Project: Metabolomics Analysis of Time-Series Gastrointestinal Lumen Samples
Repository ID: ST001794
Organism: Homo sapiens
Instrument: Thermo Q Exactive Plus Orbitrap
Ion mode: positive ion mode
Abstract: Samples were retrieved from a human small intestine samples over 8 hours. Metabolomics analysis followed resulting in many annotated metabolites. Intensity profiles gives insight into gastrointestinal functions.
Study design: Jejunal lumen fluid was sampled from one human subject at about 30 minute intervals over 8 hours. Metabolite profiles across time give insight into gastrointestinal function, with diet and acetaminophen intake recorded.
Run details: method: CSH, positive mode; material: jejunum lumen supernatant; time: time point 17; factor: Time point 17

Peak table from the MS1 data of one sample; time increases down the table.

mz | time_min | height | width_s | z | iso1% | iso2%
282.2803 | 3.29 | 5.0e5 | 5 | - | - | -
389.1991 | 3.29 | 4.7e5 | 3 | - | - | -
518.3239 | 3.29 | 3.2e5 | 2 | - | - | -
496.3419 | 3.29 | 2.7e5 | 3 | - | - | -
336.2521 | 3.29 | 2.7e5 | 4 | - | - | -
457.1868 | 3.29 | 2.4e5 | 4 | - | - | -
367.2834 | 3.29 | 2.1e5 | 2 | - | - | -
241.1744 | 3.29 | 2.1e5 | 11 | - | - | -
390.2807 | 3.29 | 1.8e5 | 3 | - | - | -
582.3790 | 3.29 | 1.8e5 | 3 | - | - | -
321.2114 | 3.29 | 1.6e5 | 2 | - | - | -
693.4375 | 3.29 | 1.6e5 | 3 | - | - | -
294.2440 | 3.29 | 1.5e5 | 9 | - | - | -
281.2681 | 3.29 | 1.5e5 | 7 | - | - | -
524.3728 | 3.29 | 1.4e5 | 3 | - | - | -
125.9867 | 3.29 | 1.4e5 | 2 | - | - | -
196.1621 | 3.29 | 1.3e5 | 4 | - | - | -
220.1687 | 3.29 | 1.2e5 | 3 | - | - | -
228.1970 | 3.29 | 1.2e5 | 2 | - | - | -
357.3376 | 3.30 | 5.7e5 | 2 | - | - | -
304.2621 | 3.30 | 4.6e5 | 2 | - | - | -
320.2573 | 3.30 | 4.0e5 | 5 | 1 | 27 | -
395.2159 | 3.30 | 3.3e5 | 2 | - | - | -
279.3056 | 3.30 | 3.3e5 | 2 | - | - | -
631.4677 | 3.30 | 3.1e5 | 2 | - | - | -
210.1108 | 3.30 | 3.0e5 | 3 | - | - | -
362.2381 | 3.30 | 2.6e5 | 2 | - | - | -
218.1525 | 3.30 | 2.0e5 | 3 | - | - | -
391.3158 | 3.30 | 1.9e5 | 6 | - | - | -
196.0954 | 3.30 | 1.8e5 | 2 | - | - | -
393.2374 | 3.30 | 1.8e5 | 2 | - | - | -
339.2223 | 3.30 | 1.7e5 | 2 | - | - | -
401.3751 | 3.30 | 1.5e5 | 2 | - | - | -
180.1026 | 3.30 | 1.4e5 | 9 | - | - | -
280.1638 | 3.30 | 1.3e5 | 5 | - | - | -
352.2472 | 3.30 | 1.3e5 | 4 | - | - | -
394.2945 | 3.30 | 1.3e5 | 5 | - | - | -
152.9477 | 3.30 | 1.2e5 | 3 | - | - | -
625.4506 | 3.30 | 1.2e5 | 2 | - | - | -
334.2367 | 3.30 | 1.1e5 | 3 | - | - | -
402.3956 | 3.30 | 7.6e5 | 3 | 1 | 27 | -
298.2752 | 3.30 | 1.8e5 | 8 | - | - | -
121.0288 | 3.30 | 1.2e5 | 4 | - | - | -
489.3144 | 3.31 | 5.1e5 | 2 | - | - | -
214.1129 | 3.31 | 2.1e5 | 6 | - | - | -
196.1804 | 3.31 | 2.0e5 | 6 | - | - | -
302.1418 | 3.31 | 1.2e5 | 4 | - | - | -
534.3729 | 3.32 | 5.0e5 | 2 | - | - | -
576.4196 | 3.32 | 2.5e5 | 2 | - | - | -
511.2972 | 3.32 | 2.0e5 | 2 | - | - | -
295.3004 | 3.32 | 1.7e5 | 2 | - | - | -
225.1969 | 3.32 | 1.3e5 | 9 | - | - | -
400.3797 | 3.32 | 1.2e5 | 3 | - | - | -
298.3117 | 3.33 | 1.5e5 | 2 | - | - | -
388.3436 | 3.33 | 1.4e5 | 11 | - | - | -
739.6083 | 3.33 | 1.4e5 | 2 | - | - | -
803.5460 | 3.33 | 2.3e5 | 5 | - | - | -
430.9151 | 3.33 | 2.0e5 | 2 | - | - | -
214.0645 | 3.33 | 1.8e5 | 8 | - | - | -
397.2728 | 3.33 | 1.8e5 | 3 | - | - | -
158.0353 | 3.33 | 1.2e5 | 5 | - | - | -
312.3274 | 3.33 | 1.1e5 | 2 | - | - | -
350.2553 | 3.34 | 3.0e5 | 50 | - | - | -
596.4180 | 3.34 | 2.0e5 | 2 | - | - | -
436.3787 | 3.34 | 1.4e5 | 4 | - | - | -
430.2448 | 3.34 | 1.2e5 | 3 | - | - | -
214.1452 | 3.36 | 4.8e5 | 4 | - | - | -
622.4462 | 3.36 | 1.9e5 | 4 | - | - | -
458.4220 | 3.36 | 1.5e5 | 8 | - | - | -
124.0874 | 3.36 | 1.1e5 | 8 | - | - | -
358.3090 | 3.36 | 5.8e5 | 2 | - | - | -
381.3854 | 3.36 | 4.1e5 | 2 | 1 | 13 | -
140.0687 | 3.36 | 3.4e5 | 2 | - | - | -
198.1775 | 3.36 | 3.0e5 | 22 | - | - | -
459.4172 | 3.36 | 2.4e5 | 2 | - | - | -
359.3283 | 3.36 | 1.4e5 | 5 | - | - | -
407.3145 | 3.36 | 1.2e5 | 2 | - | - | -
259.1485 | 3.37 | 6.9e5 | 111 | - | - | -
628.1970 | 3.37 | 4.7e5 | 2 | - | - | -
629.1980 | 3.37 | 3.4e5 | 2 | - | - | -
343.3332 | 3.37 | 2.7e5 | 12 | 1 | 19 | -
630.1951 | 3.37 | 2.4e5 | 2 | - | - | -
341.3177 | 3.37 | 1.9e5 | 8 | - | - | -
196.2208 | 3.37 | 1.2e5 | 21 | - | - | -
315.2112 | 3.37 | 1.1e5 | 5 | - | - | -
718.5038 | 3.37 | 1.1e5 | 3 | - | - | -
1006.7219 | 3.38 | 1.2e5 | 2 | - | - | -
135.1021 | 3.39 | 6.2e5 | 17 | - | - | -
214.0713 | 3.40 | 2.6e5 | 19 | - | - | -
310.3114 | 3.40 | 1.8e5 | 2 | - | - | -
140.9979 | 3.40 | 1.1e5 | 6 | - | - | -
196.1619 | 3.40 | 1.3e5 | 9 | - | - | -
196.1598 | 3.41 | 1.6e5 | 9 | - | - | -
214.0747 | 3.43 | 5.1e5 | 43 | - | - | -
318.2418 | 3.43 | 1.5e5 | 5 | - | - | -
779.5635 | 3.43 | 1.5e5 | 2 | - | - | -
217.1057 | 3.43 | 1.2e5 | 3 | - | - | -
278.8944 | 3.43 | 1.6e5 | 5 | - | - | -
466.8868 | 3.43 | 1.2e5 | 3 | - | - | -
701.6216 | 3.44 | 2.4e5 | 2 | - | - | -
472.9038 | 3.44 | 1.6e5 | 6 | - | - | -
197.1682 | 3.44 | 1.1e5 | 13 | - | - | -
225.2101 | 3.45 | 1.2e5 | 5 | - | - | -
346.8821 | 3.46 | 1.3e5 | 6 | - | - | -
122.0969 | 3.46 | 1.1e5 | 10 | - | - | -
183.1945 | 3.46 | 1.1e5 | 2 | - | - | -
459.4175 | 3.46 | 1.7e5 | 2 | - | - | -
460.2710 | 3.46 | 1.5e5 | 2 | - | - | -
166.0982 | 3.46 | 1.2e5 | 2 | - | - | -
220.0518 | 3.46 | 1.2e5 | 5 | - | - | -
246.2440 | 3.46 | 1.1e5 | 3 | - | - | -
387.3483 | 3.47 | 3.9e5 | 2 | - | - | -
477.3183 | 3.47 | 3.5e5 | 2 | - | - | -
404.3752 | 3.47 | 2.5e5 | 2 | - | - | -
795.6712 | 3.47 | 2.4e5 | 2 | - | - | -
425.3039 | 3.47 | 2.2e5 | 2 | - | - | -
458.4219 | 3.47 | 1.6e5 | 2 | - | - | -
472.4378 | 3.47 | 1.1e5 | 4 | - | - | -
354.8961 | 3.48 | 1.1e5 | 1 | - | - | -
214.1062 | 3.49 | 4.6e5 | 159 | - | - | -
800.6120 | 3.49 | 1.9e5 | 1 | - | - | -
214.1167 | 3.49 | 1.5e5 | 6 | - | - | -
141.1391 | 3.49 | 1.4e5 | 8 | - | - | -
142.0043 | 3.49 | 3.7e5 | 3 | - | - | -
142.9968 | 3.49 | 2.6e5 | 17 | - | - | -
549.2433 | 3.49 | 1.9e5 | 2 | - | - | -
416.2772 | 3.49 | 1.4e5 | 3 | - | - | -
159.0272 | 3.49 | 1.3e5 | 15 | - | - | -
121.0289 | 3.50 | 7.8e5 | 3 | - | - | -
135.1021 | 3.50 | 6.2e5 | 39 | - | - | -
261.1496 | 3.50 | 3.7e5 | 3 | - | - | -
123.0991 | 3.50 | 2.1e5 | 3 | - | - | -
304.1795 | 3.50 | 1.9e5 | 2 | - | - | -
200.8832 | 3.50 | 1.7e5 | 2 | - | - | -
140.9979 | 3.50 | 1.2e5 | 22 | - | - | -
449.3388 | 3.51 | 6.2e5 | 4 | 1 | 37 | -
481.2554 | 3.51 | 4.5e5 | 3 | - | - | -
209.0815 | 3.51 | 3.3e5 | 3 | - | - | -
454.2943 | 3.51 | 2.8e5 | 3 | - | - | -
191.0711 | 3.51 | 2.5e5 | 2 | - | - | -
615.3891 | 3.51 | 2.0e5 | 2 | - | - | -
123.1018 | 3.51 | 1.2e5 | 3 | - | - | -
819.5203 | 3.52 | 3.4e5 | 3 | 1 | 63 | -
471.2263 | 3.52 | 1.1e5 | 2 | - | - | -
228.1057 | 3.52 | 2.5e5 | 92 | - | - | -
637.3710 | 3.52 | 2.5e5 | 2 | - | - | -
139.1235 | 3.53 | 7.2e5 | 24 | - | - | -
783.5777 | 3.53 | 5.7e5 | 2 | - | - | -
388.3437 | 3.54 | 7.5e5 | 3 | 1 | 21 | -
458.4222 | 3.54 | 5.3e5 | 2 | 1 | 30 | -
472.4381 | 3.54 | 3.8e5 | 3 | - | - | -
125.1078 | 3.54 | 3.1e5 | 39 | - | - | -
214.0345 | 3.55 | 6.5e5 | 5 | - | - | -
214.1096 | 3.55 | 3.2e5 | 10 | - | - | -
405.3854 | 3.56 | 3.8e5 | 2 | 1 | 28 | -
447.4327 | 3.56 | 3.7e5 | 2 | - | - | -
461.4485 | 3.56 | 3.0e5 | 2 | - | - | -
225.2102 | 3.56 | 1.8e5 | 11 | - | - | -
196.1598 | 3.56 | 1.6e5 | 20 | - | - | -
383.4013 | 3.56 | 1.5e5 | 3 | - | - | -
441.3353 | 3.56 | 1.5e5 | 3 | - | - | -
658.4454 | 3.57 | 1.9e5 | 3 | 1 | 55 | -
196.1806 | 3.57 | 1.7e5 | 8 | - | - | -
142.0044 | 3.58 | 3.8e5 | 7 | - | - | -
395.3149 | 3.58 | 3.3e5 | 2 | - | - | -
540.8916 | 3.58 | 1.5e5 | 12 | - | - | -
534.8747 | 3.58 | 1.3e5 | 10 | - | - | -
198.1965 | 3.58 | 1.3e5 | 3 | - | - | -
478.1799 | 3.59 | 2.7e5 | 2 | - | - | -
490.4274 | 3.59 | 1.5e5 | 3 | 1 | 37 | -
608.8791 | 3.59 | 1.4e5 | 5 | - | - | -
214.0629 | 3.59 | 1.3e5 | 4 | - | - | -
381.2997 | 3.59 | 1.1e5 | 12 | - | - | -
410.8578 | 3.59 | 1.1e5 | 6 | - | - | -
214.0348 | 3.60 | 6.4e5 | 4 | - | - | -
420.8866 | 3.60 | 2.7e5 | 12 | - | - | -
472.9039 | 3.60 | 1.7e5 | 13 | - | - | -
196.1808 | 3.62 | 1.5e5 | 5 | - | - | -
198.1969 | 3.62 | 1.3e5 | 2 | - | - | -
430.9154 | 3.63 | 4.6e5 | 12 | - | - | -
466.8871 | 3.63 | 1.5e5 | 13 | - | - | -
214.1453 | 3.63 | 5.1e5 | 2 | - | - | -
488.8745 | 3.63 | 1.7e5 | 7 | - | - | -
196.1621 | 3.63 | 1.2e5 | 9 | - | - | -
750.6035 | 3.63 | 1.1e5 | 6 | 1 | 36 | -
626.3515 | 3.64 | 1.4e5 | 7 | 1 | 37 | -
398.8994 | 3.64 | 1.2e5 | 6 | - | - | -
449.3242 | 3.65 | 2.7e5 | 2 | - | - | -
214.9575 | 3.65 | 1.5e5 | 3 | - | - | -
213.2289 | 3.65 | 1.4e5 | 5 | - | - | -
252.0467 | 3.65 | 1.3e5 | 6 | - | - | -
414.8700 | 3.65 | 1.2e5 | 6 | - | - | -
217.1058 | 3.65 | 1.2e5 | 8 | - | - | -
214.1487 | 3.66 | 6.7e5 | 6 | - | - | -
346.8822 | 3.66 | 1.3e5 | 12 | - | - | -
431.2400 | 3.66 | 1.1e5 | 3 | - | - | -
214.1164 | 3.66 | 1.4e5 | 7 | - | - | -
214.0679 | 3.68 | 1.8e5 | 9 | - | - | -
407.3512 | 3.69 | 3.5e5 | 3 | - | - | -
430.4273 | 3.69 | 3.1e5 | 3 | - | - | -
198.1967 | 3.69 | 1.3e5 | 4 | - | - | -
214.0319 | 3.69 | 6.3e5 | 3 | 1 | 13 | -
362.9277 | 3.69 | 4.4e5 | 13 | - | - | -
187.0624 | 3.69 | 3.1e5 | 15 | - | - | -
356.9107 | 3.69 | 2.7e5 | 13 | - | - | -
294.9401 | 3.69 | 2.1e5 | 13 | - | - | -
141.1392 | 3.69 | 1.2e5 | 11 | - | - | -
288.9232 | 3.70 | 6.0e5 | 22 | - | - | -
352.8991 | 3.70 | 2.3e5 | 13 | - | - | -
424.8985 | 3.70 | 1.6e5 | 13 | - | - | -
138.1283 | 3.70 | 1.3e5 | 3 | - | - | -
214.1457 | 3.71 | 5.7e5 | 3 | - | - | -
278.8944 | 3.71 | 2.1e5 | 12 | - | - | -
214.1129 | 3.71 | 1.4e5 | 6 | - | - | -
312.3274 | 3.72 | 6.3e5 | 3 | 1 | 19 | -
142.0044 | 3.72 | 3.6e5 | 5 | - | - | -
781.5794 | 3.72 | 2.9e5 | 3 | 1 | 53 | -
214.0714 | 3.72 | 2.7e5 | 18 | - | - | -
224.2016 | 3.72 | 2.2e5 | 102 | - | - | -
196.1809 | 3.72 | 1.8e5 | 5 | - | - | -
359.3284 | 3.72 | 1.6e5 | 2 | - | - | -
772.5508 | 3.73 | 1.3e5 | 2 | - | - | -
504.3621 | 3.74 | 7.2e5 | 3 | 1 | 39 | -
320.2574 | 3.74 | 3.7e5 | 36 | - | - | -
428.3126 | 3.74 | 2.1e5 | 2 | - | - | -
590.4358 | 3.74 | 1.9e5 | 2 | - | - | -
624.4494 | 3.74 | 1.9e5 | 3 | - | - | -
506.3414 | 3.74 | 1.6e5 | 2 | - | - | -
534.3729 | 3.74 | 1.6e5 | 2 | - | - | -
481.2859 | 3.74 | 1.3e5 | 2 | - | - | -
196.0953 | 3.74 | 1.3e5 | 2 | - | - | -
302.1416 | 3.74 | 1.2e5 | 9 | - | - | -
334.2367 | 3.74 | 1.1e5 | 4 | - | - | -
355.3695 | 3.75 | 3.0e5 | 3 | - | - | -
329.2442 | 3.75 | 2.3e5 | 2 | - | - | -
576.4197 | 3.75 | 2.3e5 | 2 | - | - | -
294.2441 | 3.75 | 1.9e5 | 4 | - | - | -
298.2754 | 3.75 | 1.8e5 | 3 | - | - | -
200.1928 | 3.75 | 1.7e5 | 4 | - | - | -
672.5074 | 3.75 | 1.6e5 | 2 | - | - | -
405.3014 | 3.75 | 1.5e5 | 2 | - | - | -
388.3436 | 3.75 | 1.3e5 | 3 | - | - | -
199.1814 | 3.75 | 1.2e5 | 15 | - | - | -
398.3753 | 3.75 | 1.1e5 | 3 | - | - | -
152.9477 | 3.75 | 1.1e5 | 5 | - | - | -
236.1686 | 3.76 | 8.1e5 | 4 | - | - | -
321.3165 | 3.76 | 7.8e5 | 3 | - | - | -
140.0687 | 3.76 | 7.3e5 | 4 | - | - | -
790.5630 | 3.76 | 5.5e5 | 2 | 1 | 48 | -
376.2989 | 3.76 | 4.5e5 | 3 | - | - | -
734.5379 | 3.76 | 4.3e5 | 2 | 1 | 60 | -
489.3148 | 3.76 | 3.9e5 | 3 | - | - | -
168.9166 | 3.76 | 2.4e5 | 2 | - | - | -
391.2147 | 3.76 | 2.1e5 | 2 | - | - | -
422.2958 | 3.76 | 2.0e5 | 2 | - | - | -
551.4264 | 3.76 | 1.7e5 | 2 | - | - | -
619.6160 | 3.76 | 1.5e5 | 3 | - | - | -
168.9209 | 3.76 | 1.4e5 | 2 | - | - | -
121.0288 | 3.76 | 1.4e5 | 4 | - | - | -
496.3417 | 3.76 | 1.3e5 | 3 | - | - | -
159.0272 | 3.76 | 1.1e5 | 11 | - | - | -
702.2161 | 3.76 | 4.7e5 | 2 | 1 | 53 | 49
425.4483 | 3.76 | 3.9e5 | 3 | 1 | 34 | -
439.4636 | 3.76 | 3.9e5 | 3 | - | - | -
210.1108 | 3.76 | 3.1e5 | 4 | - | - | -
459.2021 | 3.76 | 2.6e5 | 4 | - | - | -
350.2556 | 3.76 | 2.0e5 | 6 | - | - | -
527.1899 | 3.76 | 1.6e5 | 3 | - | - | -
297.2630 | 3.76 | 1.5e5 | 4 | - | - | -
241.1745 | 3.77 | 2.9e5 | 7 | - | - | -
396.3965 | 3.77 | 2.4e5 | 3 | - | - | -
336.2523 | 3.77 | 2.2e5 | 5 | - | - | -
214.9579 | 3.77 | 1.8e5 | 5 | - | - | -
312.2543 | 3.77 | 1.3e5 | 4 | - | - | -
214.0303 | 3.78 | 4.7e5 | 4 | - | - | -
158.9647 | 3.78 | 2.9e5 | 50 | - | - | -
218.9207 | 3.78 | 1.8e5 | 34 | - | - | -
196.1804 | 3.78 | 1.7e5 | 9 | - | - | -
372.3205 | 3.78 | 1.5e5 | 6 | - | - | -
214.1495 | 3.79 | 6.6e5 | 9 | - | - | -
214.0679 | 3.79 | 1.5e5 | 4 | - | - | -
297.2913 | 3.79 | 1.5e5 | 2 | - | - | -
466.3817 | 3.79 | 1.5e5 | 4 | - | - | -
180.1602 | 3.79 | 1.4e5 | 9 | - | - | -
319.3373 | 3.79 | 1.4e5 | 3 | - | - | -
198.1959 | 3.79 | 1.4e5 | 11 | - | - | -
442.4270 | 3.79 | 5.2e5 | 3 | - | - | -
419.3510 | 3.79 | 3.1e5 | 4 | 1 | 43 | -
422.3281 | 3.79 | 2.8e5 | 8 | - | - | -
294.9402 | 3.79 | 2.0e5 | 33 | - | - | -
439.3533 | 3.79 | 1.2e5 | 2 | - | - | -
183.1946 | 3.79 | 1.2e5 | 3 | - | - | -
435.3235 | 3.80 | 8.0e5 | 8 | - | - | -
650.4784 | 3.80 | 4.0e5 | 4 | 1 | 41 | -
138.0919 | 3.80 | 1.1e5 | 4 | - | - | -
449.3393 | 3.82 | 4.0e5 | 8 | - | - | -
781.5791 | 3.82 | 1.9e5 | 3 | 1 | 54 | -
451.3416 | 3.82 | 1.6e5 | 2 | - | - | -
764.5523 | 3.82 | 1.4e5 | 2 | - | - | -
143.1548 | 3.82 | 1.2e5 | 2 | - | - | -
196.1197 | 3.82 | 1.1e5 | 17 | - | - | -
740.5256 | 3.82 | 1.8e5 | 3 | 1 | 49 | -
214.0340 | 3.83 | 6.7e5 | 10 | - | - | -
142.0044 | 3.83 | 3.3e5 | 5 | - | - | -
214.1202 | 3.83 | 1.1e5 | 4 | - | - | -
992.7444 | 3.85 | 2.4e5 | 4 | 1 | 54 | -
997.6995 | 3.86 | 1.6e5 | 4 | 1 | 58 | -
196.1806 | 3.86 | 2.0e5 | 8 | - | - | -
198.1967 | 3.86 | 1.6e5 | 7 | - | - | -
803.5471 | 3.87 | 3.9e5 | 9 | 1 | 51 | -
603.4672 | 3.87 | 1.5e5 | 2 | - | - | -
139.1235 | 3.88 | 7.2e5 | 21 | - | - | -
502.3463 | 3.88 | 2.3e5 | 3 | 1 | 19 | -
589.4517 | 3.88 | 1.7e5 | 2 | - | - | -
217.1057 | 3.88 | 1.7e5 | 3 | - | - | -
547.4045 | 3.88 | 1.6e5 | 2 | - | - | -
252.0467 | 3.89 | 1.5e5 | 14 | - | - | -
214.1169 | 3.89 | 1.1e5 | 12 | - | - | -
457.2734 | 3.90 | 1.4e5 | 9 | - | - | -
216.9236 | 3.91 | 4.6e5 | 48 | - | - | -
214.1446 | 3.91 | 3.8e5 | 3 | - | - | -
414.8699 | 3.91 | 1.5e5 | 10 | - | - | -
420.3206 | 3.94 | 3.0e5 | 12 | - | - | -
507.4256 | 3.94 | 1.4e5 | 10 | - | - | -
520.4383 | 3.95 | 3.0e5 | 10 | 1 | 34 | -
214.1501 | 3.95 | 5.4e5 | 5 | 1 | 15 | -
362.9278 | 3.96 | 4.6e5 | 33 | - | - | -
506.4226 | 3.96 | 3.8e5 | 13 | - | - | -
540.8916 | 3.96 | 1.8e5 | 31 | - | - | -
214.1470 | 3.97 | 6.7e5 | 25 | - | - | -
196.1807 | 3.97 | 1.7e5 | 8 | - | - | -
530.8628 | 3.98 | 1.1e5 | 10 | - | - | -
131.1629 | 3.99 | 5.7e5 | 49 | - | - | -
214.0645 | 3.99 | 1.5e5 | 2 | - | - | -
534.8747 | 3.99 | 1.4e5 | 11 | - | - | -
420.8867 | 4.00 | 2.6e5 | 32 | - | - | -
937.5828 | 4.00 | 1.1e5 | 2 | - | - | -
660.5228 | 4.00 | 1.1e5 | 2 | - | - | -
608.8793 | 4.02 | 1.3e5 | 12 | - | - | -
934.6448 | 4.02 | 7.4e5 | 3 | 1 | 81 | 21
142.0044 | 4.02 | 3.6e5 | 9 | - | - | -
962.6766 | 4.02 | 2.4e5 | 3 | 1 | 87 | -
214.9574 | 4.02 | 1.5e5 | 4 | - | - | -
213.2287 | 4.02 | 1.4e5 | 6 | - | - | -
410.8577 | 4.03 | 1.1e5 | 12 | - | - | -
198.1775 | 4.04 | 2.8e5 | 17 | - | - | -
753.5798 | 4.04 | 1.5e5 | 2 | - | - | -
214.0337 | 4.05 | 6.5e5 | 8 | - | - | -
139.1235 | 4.05 | 6.1e5 | 11 | - | - | -
736.5539 | 4.05 | 2.3e5 | 3 | 1 | 55 | -
220.0518 | 4.05 | 1.2e5 | 29 | - | - | -
196.1599 | 4.05 | 1.7e5 | 27 | - | - | -
614.4107 | 4.05 | 1.2e5 | 3 | - | - | -
729.5806 | 4.06 | 2.1e5 | 3 | 1 | 42 | -
214.0712 | 4.08 | 3.1e5 | 3 | - | - | -
346.8822 | 4.08 | 1.5e5 | 30 | - | - | -
475.4642 | 4.08 | 4.9e5 | 3 | 1 | 33 | -
489.4798 | 4.08 | 4.4e5 | 2 | 1 | 25 | -
318.2418 | 4.08 | 1.8e5 | 36 | - | - | -
714.5692 | 4.08 | 1.1e5 | 2 | - | - | -
433.4170 | 4.09 | 3.8e5 | 3 | 1 | 33 | -
481.3786 | 4.09 | 3.0e5 | 3 | 1 | 35 | -
599.4308 | 4.09 | 2.7e5 | 3 | - | - | -
504.4542 | 4.09 | 1.7e5 | 3 | - | - | -
552.1990 | 4.09 | 1.5e5 | 3 | 1 | 30 | -
488.8745 | 4.09 | 1.5e5 | 28 | - | - | -
217.1057 | 4.09 | 1.4e5 | 20 | - | - | -
214.1442 | 4.10 | 4.3e5 | 7 | - | - | -
472.9039 | 4.11 | 2.1e5 | 32 | - | - | -
752.5247 | 4.11 | 1.1e5 | 3 | 1 | 35 | -
214.0679 | 4.11 | 1.8e5 | 8 | - | - | -
159.0272 | 4.11 | 1.4e5 | 10 | - | - | -
367.3781 | 4.11 | 1.2e5 | 4 | - | - | -
430.9155 | 4.12 | 4.5e5 | 33 | - | - | -
297.2914 | 4.12 | 1.3e5 | 10 | - | - | -
214.0364 | 4.13 | 5.3e5 | 6 | 1 | 7 | -
278.8944 | 4.13 | 1.8e5 | 32 | - | - | -
466.8870 | 4.14 | 1.7e5 | 28 | - | - | -
517.3463 | 4.15 | 2.8e5 | 3 | - | - | -
562.4047 | 4.15 | 2.4e5 | 3 | - | - | -
618.4670 | 4.15 | 2.1e5 | 3 | - | - | -
604.4516 | 4.16 | 2.8e5 | 3 | 1 | 46 | -
716.5247 | 4.16 | 1.2e5 | 2 | - | - | -
712.5542 | 4.18 | 5.8e5 | 3 | 1 | 49 | 15
734.5358 | 4.18 | 1.8e5 | 2 | 1 | 55 | -
728.5250 | 4.18 | 1.2e5 | 5 | - | - | -
139.1235 | 4.18 | 6.7e5 | 9 | - | - | -
778.5413 | 4.18 | 3.0e5 | 4 | 1 | 50 | -
187.0582 | 4.18 | 2.1e5 | 33 | - | - | -
729.5809 | 4.18 | 2.0e5 | 4 | 1 | 57 | -
214.9580 | 4.18 | 1.8e5 | 5 | - | - | -
213.2285 | 4.18 | 1.7e5 | 8 | - | - | -
694.5423 | 4.18 | 1.2e5 | 2 | - | - | -
356.9108 | 4.19 | 2.8e5 | 33 | - | - | -
192.1392 | 4.19 | 2.2e5 | 44 | - | - | -
196.1622 | 4.19 | 1.6e5 | 27 | - | - | -
158.0198 | 4.19 | 1.1e5 | 5 | - | - | -
214.0310 | 4.20 | 6.3e5 | 8 | - | - | -
220.9352 | 4.20 | 2.7e5 | 35 | - | - | -
776.2343 | 4.20 | 1.7e5 | 4 | 1 | 65 | 76
